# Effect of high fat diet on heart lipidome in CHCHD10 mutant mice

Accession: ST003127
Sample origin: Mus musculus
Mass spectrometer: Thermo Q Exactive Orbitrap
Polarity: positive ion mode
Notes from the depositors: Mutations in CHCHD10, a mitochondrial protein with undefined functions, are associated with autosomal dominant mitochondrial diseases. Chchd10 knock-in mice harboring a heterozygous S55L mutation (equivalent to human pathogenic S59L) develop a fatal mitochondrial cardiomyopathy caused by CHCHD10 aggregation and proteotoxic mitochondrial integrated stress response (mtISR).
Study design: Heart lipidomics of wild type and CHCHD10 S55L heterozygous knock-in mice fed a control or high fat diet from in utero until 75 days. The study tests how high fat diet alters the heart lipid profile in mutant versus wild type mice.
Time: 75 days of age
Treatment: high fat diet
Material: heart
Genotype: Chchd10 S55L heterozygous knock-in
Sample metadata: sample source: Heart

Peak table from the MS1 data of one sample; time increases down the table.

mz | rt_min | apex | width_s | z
738.5041 | 17.60 | 4.7e6 | 7 | 1
641.5497 | 17.60 | 9.4e5 | 6 | -
754.4774 | 17.60 | 9.2e5 | 7 | -
762.5425 | 17.60 | 7.1e5 | 8 | -
817.6422 | 17.60 | 6.5e5 | 11 | 1
742.5711 | 17.60 | 5.4e5 | 7 | -
531.4069 | 17.62 | 2.3e6 | 43 | 1
820.5805 | 17.62 | 1.1e6 | 18 | -
429.3722 | 17.62 | 8.2e5 | 13 | -
823.5655 | 17.62 | 6.0e5 | 9 | -
692.5584 | 17.64 | 6.1e6 | 10 | 1
575.5032 | 17.64 | 5.3e6 | 10 | 1
864.5736 | 17.64 | 1.0e6 | 7 | -
918.6062 | 17.64 | 8.5e5 | 11 | 1
586.4372 | 17.64 | 7.4e5 | 6 | -
339.2892 | 17.64 | 3.2e5 | 14 | -
786.4816 | 17.66 | 3.6e6 | 14 | 1
794.5608 | 17.66 | 1.1e6 | 6 | -
731.5189 | 17.66 | 1.1e6 | 9 | -
749.4205 | 17.66 | 6.4e5 | 6 | -
364.2605 | 17.68 | 2.2e6 | 9 | 1
849.6468 | 17.70 | 4.6e6 | 9 | 1
518.4929 | 17.70 | 3.5e6 | 10 | 1
526.2926 | 17.70 | 3.0e6 | 10 | 1
536.5036 | 17.70 | 1.9e6 | 9 | 1
860.5421 | 17.70 | 1.5e6 | 11 | 1
749.4393 | 17.70 | 1.3e6 | 6 | -
372.3187 | 17.70 | 1.0e6 | 11 | -
747.6009 | 17.72 | 5.8e6 | 10 | -
601.5187 | 17.72 | 5.2e6 | 10 | 1
385.2732 | 17.72 | 3.5e6 | 13 | -
886.6304 | 17.72 | 3.2e6 | 14 | 1
508.2817 | 17.72 | 3.0e6 | 13 | 1
805.5562 | 17.72 | 9.1e5 | 10 | -
843.6571 | 17.74 | 1.2e6 | 8 | -
782.6450 | 17.74 | 6.5e5 | 8 | -
807.6361 | 17.76 | 2.4e6 | 10 | 1
806.6433 | 17.76 | 6.6e5 | 7 | -
719.5759 | 17.78 | 2.5e6 | 13 | -
804.5519 | 17.78 | 1.7e6 | 11 | -
386.2767 | 17.78 | 1.1e6 | 9 | -
390.2764 | 17.78 | 7.5e5 | 7 | -
633.5227 | 17.79 | 2.7e6 | 14 | 1
920.5995 | 17.79 | 2.5e6 | 9 | 1
875.6607 | 17.79 | 2.0e6 | 9 | 1
954.6073 | 17.79 | 1.0e6 | 6 | -
654.5525 | 17.79 | 8.9e5 | 6 | -
780.4918 | 17.79 | 7.0e5 | 10 | -
388.3416 | 17.79 | 6.4e5 | 17 | -
812.5011 | 17.81 | 2.3e6 | 8 | -
772.5237 | 17.81 | 1.2e6 | 5 | -
718.5725 | 17.83 | 4.2e6 | 14 | -
780.6323 | 17.83 | 1.3e6 | 8 | -
764.5553 | 17.85 | 1.6e6 | 5 | -
832.5851 | 17.87 | 2.7e6 | 16 | 1
591.5337 | 17.89 | 2.8e6 | 9 | 1
924.5987 | 17.99 | 5.1e6 | 11 | -
625.5199 | 17.99 | 1.6e6 | 10 | -
800.5554 | 18.00 | 3.2e6 | 9 | -
788.5149 | 18.02 | 1.1e6 | 7 | -
570.5474 | 18.04 | 3.8e6 | 8 | -
925.5955 | 18.04 | 2.3e6 | 11 | -
812.5448 | 18.04 | 1.7e6 | 9 | -
746.5669 | 18.04 | 1.1e6 | 7 | -
872.5530 | 18.08 | 5.6e6 | 18 | 1
733.5468 | 18.08 | 2.8e6 | 8 | -
780.5911 | 18.08 | 2.0e6 | 12 | -
807.5721 | 18.08 | 1.1e6 | 8 | -
791.5765 | 18.10 | 1.4e6 | 11 | -
892.6568 | 18.10 | 1.4e6 | 7 | -
770.5117 | 18.10 | 1.4e6 | 7 | -
796.5259 | 18.10 | 1.3e6 | 9 | -
797.5847 | 18.10 | 1.1e6 | 12 | -
571.5502 | 18.10 | 1.0e6 | 6 | -
577.5183 | 18.10 | 9.8e5 | 15 | -
628.5371 | 18.10 | 8.3e5 | 8 | -
717.5899 | 18.12 | 1.0e6 | 6 | -
580.4931 | 18.12 | 6.9e5 | 6 | -
718.5378 | 18.12 | 6.1e5 | 11 | -
862.5580 | 18.14 | 1.4e6 | 10 | -
719.6030 | 18.14 | 1.2e6 | 7 | -
703.5761 | 18.14 | 1.0e6 | 5 | -
848.6130 | 18.14 | 9.8e5 | 6 | -
674.5125 | 18.14 | 8.9e5 | 8 | -
547.3992 | 18.14 | 6.6e5 | 6 | -
806.6045 | 18.16 | 3.7e6 | 10 | 1
762.5449 | 18.16 | 2.4e6 | 9 | -
762.4812 | 18.16 | 1.3e6 | 10 | -
862.6307 | 18.18 | 5.1e6 | 14 | 1
763.5465 | 18.18 | 1.9e6 | 7 | -
502.2924 | 18.18 | 1.2e6 | 7 | -
583.5080 | 18.20 | 3.4e6 | 9 | 1
780.5532 | 18.20 | 2.9e6 | 11 | 1
825.6464 | 18.20 | 1.4e6 | 8 | -
735.6262 | 18.22 | 3.9e6 | 8 | -
609.5231 | 18.22 | 3.0e6 | 7 | 1
896.5989 | 18.22 | 1.8e6 | 8 | 1
864.5717 | 18.22 | 1.3e6 | 6 | -
890.6532 | 18.25 | 2.0e6 | 7 | 1
798.5410 | 18.27 | 3.5e6 | 9 | -
865.5775 | 18.29 | 3.7e6 | 11 | 1
512.5302 | 18.29 | 3.3e6 | 11 | -
753.5869 | 18.29 | 3.2e6 | 7 | 1
818.5676 | 18.29 | 2.1e6 | 7 | -
780.5889 | 18.31 | 2.7e6 | 9 | -
530.5405 | 18.31 | 2.2e6 | 11 | -
821.6238 | 18.37 | 3.0e6 | 15 | -
848.5567 | 18.45 | 3.8e6 | 9 | -
858.5945 | 18.45 | 2.1e6 | 3 | -
900.5942 | 18.46 | 3.4e6 | 7 | -
631.5653 | 18.46 | 3.3e6 | 9 | -
908.6230 | 18.48 | 4.1e6 | 9 | 1
891.5956 | 18.50 | 1.7e6 | 7 | -
893.6716 | 18.52 | 5.1e6 | 10 | 1
770.6044 | 18.52 | 4.8e6 | 7 | -
879.6558 | 18.52 | 3.0e6 | 3 | -
862.6312 | 18.52 | 2.5e6 | 9 | -
830.5058 | 18.54 | 2.3e6 | 5 | -
369.3511 | 18.54 | 2.0e6 | 10 | -
632.5692 | 18.54 | 1.6e6 | 7 | -
809.6491 | 18.60 | 4.5e6 | 10 | -
579.5352 | 18.66 | 2.7e6 | 8 | -
816.5732 | 18.75 | 2.7e6 | 11 | -
728.5556 | 18.79 | 3.5e6 | 9 | 1
702.5438 | 18.79 | 2.6e6 | 6 | -
793.5865 | 18.79 | 1.2e6 | 7 | -
692.5207 | 18.81 | 3.5e6 | 9 | -
780.5504 | 18.81 | 3.4e6 | 10 | 1
806.5706 | 18.81 | 3.1e6 | 13 | -
693.5236 | 18.81 | 2.7e6 | 3 | -
772.5232 | 18.81 | 2.4e6 | 5 | -
774.5422 | 18.81 | 2.0e6 | 7 | -
832.5816 | 18.83 | 2.7e6 | 6 | -
763.5964 | 18.83 | 2.0e6 | 16 | -
682.5383 | 18.85 | 4.7e6 | 10 | -
782.5683 | 18.85 | 3.2e6 | 15 | 1
807.5734 | 18.85 | 2.6e6 | 7 | -
577.5190 | 18.85 | 2.5e6 | 8 | -
631.5662 | 18.85 | 2.3e6 | 7 | -
514.5398 | 18.85 | 1.1e6 | 7 | -
736.5749 | 18.87 | 2.3e6 | 13 | -
855.6567 | 18.88 | 3.1e6 | 14 | -
513.5365 | 18.88 | 1.8e6 | 8 | -
870.6752 | 18.90 | 4.3e6 | 13 | 1
1048.8237 | 18.90 | 1.7e6 | 9 | -
341.3046 | 18.90 | 1.3e6 | 13 | -
869.6708 | 18.96 | 6.2e6 | 11 | -
768.4589 | 18.96 | 6.2e6 | 10 | -
806.5088 | 18.96 | 3.0e6 | 16 | 1
841.6365 | 18.96 | 1.6e6 | 9 | -
823.6380 | 19.00 | 6.1e6 | 14 | -
764.5599 | 19.00 | 3.3e6 | 11 | 1
653.5491 | 19.00 | 2.6e6 | 10 | 1
728.6010 | 19.02 | 2.4e6 | 9 | -
791.6128 | 19.02 | 2.0e6 | 8 | -
820.5813 | 19.02 | 9.5e5 | 7 | -
858.5963 | 19.04 | 2.5e6 | 14 | 1
772.5843 | 19.06 | 5.7e6 | 13 | 1
850.5712 | 19.06 | 2.6e6 | 7 | -
647.5030 | 19.08 | 1.4e6 | 6 | -
840.5738 | 19.08 | 1.1e6 | 7 | -
700.5251 | 19.08 | 1.1e6 | 6 | -
766.5714 | 19.09 | 1.9e6 | 21 | 1
728.5557 | 19.09 | 1.2e6 | 10 | -
669.3319 | 19.09 | 9.0e5 | 8 | -
792.6257 | 19.11 | 5.9e6 | 9 | 1
850.6283 | 19.13 | 4.3e6 | 9 | 1
782.5115 | 19.13 | 2.5e6 | 15 | 1
865.6484 | 19.13 | 1.9e6 | 9 | -
708.5554 | 19.13 | 9.3e5 | 5 | -
797.6549 | 19.15 | 4.6e6 | 9 | 1
831.6547 | 19.15 | 2.2e6 | 11 | -
845.6744 | 19.17 | 5.3e6 | 9 | 1
829.6767 | 19.17 | 4.2e6 | 11 | 1
790.5618 | 19.17 | 1.6e6 | 6 | -
783.5726 | 19.19 | 5.6e6 | 11 | -
793.5887 | 19.19 | 7.1e5 | 13 | -
560.5000 | 19.19 | 4.1e5 | 10 | -
636.5418 | 19.21 | 3.4e6 | 10 | 1
526.2923 | 19.21 | 2.8e6 | 9 | 1
508.2820 | 19.21 | 1.8e6 | 10 | 1
392.2916 | 19.21 | 1.7e6 | 10 | -
738.5430 | 19.21 | 9.9e5 | 5 | -
832.6581 | 19.23 | 1.3e6 | 8 | -
385.2732 | 19.25 | 2.3e6 | 9 | 1
611.5397 | 19.25 | 1.1e6 | 9 | -
547.4718 | 19.25 | 8.7e5 | 8 | -
877.6754 | 19.27 | 3.5e6 | 8 | 1
714.5431 | 19.27 | 2.2e6 | 8 | -
1004.7930 | 19.27 | 2.2e6 | 8 | 1
814.5144 | 19.27 | 1.9e6 | 8 | 1
612.5440 | 19.27 | 9.6e5 | 5 | -
792.5855 | 19.29 | 1.0e6 | 7 | -
774.5438 | 19.30 | 2.4e6 | 11 | 1
888.6464 | 19.30 | 2.2e6 | 10 | 1
832.5828 | 19.30 | 9.7e5 | 15 | -
868.6007 | 19.30 | 9.4e5 | 10 | -
684.5552 | 19.32 | 4.6e6 | 9 | 1
790.5325 | 19.32 | 1.1e6 | 6 | -
391.2836 | 19.34 | 7.8e5 | 21 | -
